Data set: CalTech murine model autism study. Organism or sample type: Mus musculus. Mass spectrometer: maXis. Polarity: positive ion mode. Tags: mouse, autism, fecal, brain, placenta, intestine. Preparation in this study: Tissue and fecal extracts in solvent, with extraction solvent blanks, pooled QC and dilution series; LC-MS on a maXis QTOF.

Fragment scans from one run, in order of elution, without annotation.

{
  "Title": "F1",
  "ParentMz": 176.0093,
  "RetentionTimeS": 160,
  "x": [116.0050, 125.0091, 125.0954, 126.0086, 127.9689, 134.9998, 135.0831, 145.8988, 146.0070, 147.0017],
  "abundance": [170, 45, 31, 62, 33, 36, 38, 36, 999, 119]
}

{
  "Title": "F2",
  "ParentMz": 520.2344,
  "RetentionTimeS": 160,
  "x": [95.9436, 110.0716, 154.9837, 162.0241, 288.1589, 391.1851, 463.1585, 498.5052, 507.4980, 511.6903],
  "abundance": [338, 371, 379, 999, 556, 677, 355, 524, 516, 338]
}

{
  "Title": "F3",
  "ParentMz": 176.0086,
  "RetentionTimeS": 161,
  "x": [98.9848, 116.0061, 125.0146, 129.0540, 133.0181, 137.0009, 145.0606, 146.0081, 147.0047, 155.0137],
  "abundance": [110, 293, 229, 119, 106, 103, 100, 999, 206, 110]
}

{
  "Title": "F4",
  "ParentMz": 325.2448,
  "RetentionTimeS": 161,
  "x": [143.0831, 145.0999, 147.1210, 161.0943, 178.1236, 272.2011, 273.1844, 290.2170, 291.1955, 325.2463],
  "abundance": [121, 143, 157, 126, 152, 219, 178, 214, 126, 999]
}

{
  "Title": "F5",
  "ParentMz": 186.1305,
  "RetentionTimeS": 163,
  "x": [127.0897, 137.0239, 140.0085, 145.1051, 149.0204, 163.1145, 163.9453, 181.1267, 181.9467, 186.1278],
  "abundance": [231, 147, 130, 154, 126, 999, 182, 358, 133, 561]
}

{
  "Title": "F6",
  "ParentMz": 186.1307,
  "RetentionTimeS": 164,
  "x": [97.0972, 107.0517, 124.0896, 161.9508, 161.9691, 163.1149, 164.1136, 181.1299, 182.1277, 186.1314],
  "abundance": [80, 116, 77, 111, 80, 999, 261, 384, 123, 490]
}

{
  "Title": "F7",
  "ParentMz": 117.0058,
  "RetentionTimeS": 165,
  "x": [98.9941, 107.0010, 107.0566],
  "abundance": [999, 810, 675]
}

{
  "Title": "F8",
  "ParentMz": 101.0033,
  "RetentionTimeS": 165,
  "x": [79.0182, 82.0135, 83.0520, 86.0060, 88.0248, 95.0082, 97.0277, 101.0050],
  "abundance": [297, 46, 40, 48, 999, 215, 445, 409]
}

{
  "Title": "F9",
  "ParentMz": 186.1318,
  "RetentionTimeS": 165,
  "x": [75.0247, 95.0168, 127.0933, 134.9997, 145.0838, 149.0138, 163.1146, 164.0604, 181.1272, 186.1295],
  "abundance": [90, 81, 97, 79, 72, 74, 999, 76, 482, 589]
}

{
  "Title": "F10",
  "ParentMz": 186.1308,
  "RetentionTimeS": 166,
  "x": [75.0249, 83.0781, 89.0389, 127.0939, 145.1062, 163.1161, 177.0169, 181.1227, 182.1354, 186.1294],
  "abundance": [79, 57, 90, 159, 310, 999, 99, 186, 87, 406]
}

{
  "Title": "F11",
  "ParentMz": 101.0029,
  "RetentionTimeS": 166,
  "x": [79.0210, 86.0032, 88.0242, 89.0603, 91.9700, 95.0082, 97.0303, 98.0189, 99.0059, 101.0029],
  "abundance": [92, 76, 772, 92, 120, 218, 386, 64, 70, 999]
}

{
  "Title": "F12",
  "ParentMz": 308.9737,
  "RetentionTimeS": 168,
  "x": [136.9748, 188.9678, 228.9562, 232.0804, 232.9439, 248.9682, 250.9648, 274.0940, 289.1221, 307.2135],
  "abundance": [667, 304, 245, 250, 245, 999, 409, 413, 304, 245]
}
